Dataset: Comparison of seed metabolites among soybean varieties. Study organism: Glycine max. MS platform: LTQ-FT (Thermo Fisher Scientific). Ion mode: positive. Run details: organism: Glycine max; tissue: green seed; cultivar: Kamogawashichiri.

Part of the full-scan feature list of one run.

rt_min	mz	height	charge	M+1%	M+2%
48.54	235.181	1.6e4	-	-	-
48.54	741.526	9.4e3	-	-	-
49.09	235.180	1.6e4	-	-	-
49.74	235.180	1.6e4	1	14	-
49.83	235.181	1.5e4	1	15	-
50.81	235.180	1.7e4	1	13	-
50.91	1132.741	9.3e3	-	-	-
51.24	235.180	1.8e4	-	-	-
51.24	380.032	1.1e4	-	-	-
51.33	1139.653	2.1e4	1	72	30
51.61	235.180	1.8e4	1	16	-
52.26	378.035	1.6e4	-	-	-
52.31	235.180	1.8e4	-	-	-
53.11	235.180	1.8e4	1	15	-
53.25	380.032	1.0e4	-	-	-
53.85	235.181	1.6e4	1	19	-
54.07	282.279	1.6e4	1	3	-
54.16	1124.679	1.7e4	1	37	-
54.16	235.181	1.3e4	-	-	-
54.16	378.035	1.2e4	-	-	-
54.57	235.180	1.5e4	1	10	-
54.71	714.552	1.6e4	1	60	12
54.90	613.483	2.3e4	1	38	6
54.90	792.563	9.9e3	1	59	-
54.99	1132.741	1.7e4	1	80	-
55.13	378.035	1.4e4	-	-	-
55.27	235.180	1.5e4	-	-	-
55.55	235.180	1.5e4	1	15	-
56.11	380.032	8.8e3	-	-	-
56.26	235.181	1.3e4	1	20	-
56.32	1123.676	2.7e4	-	-	-
56.36	235.180	1.6e4	1	16	-
56.46	871.574	9.0e3	-	-	-
56.60	714.552	1.3e4	-	-	-
56.68	966.185	2.9e5	2	94	-
56.68	980.691	1.9e5	2	75	-
56.68	966.935	1.4e5	-	-	-
56.68	1008.963	1.2e5	2	64	-
56.68	785.354	1.0e5	-	-	-
56.68	1008.712	9.9e4	2	91	-
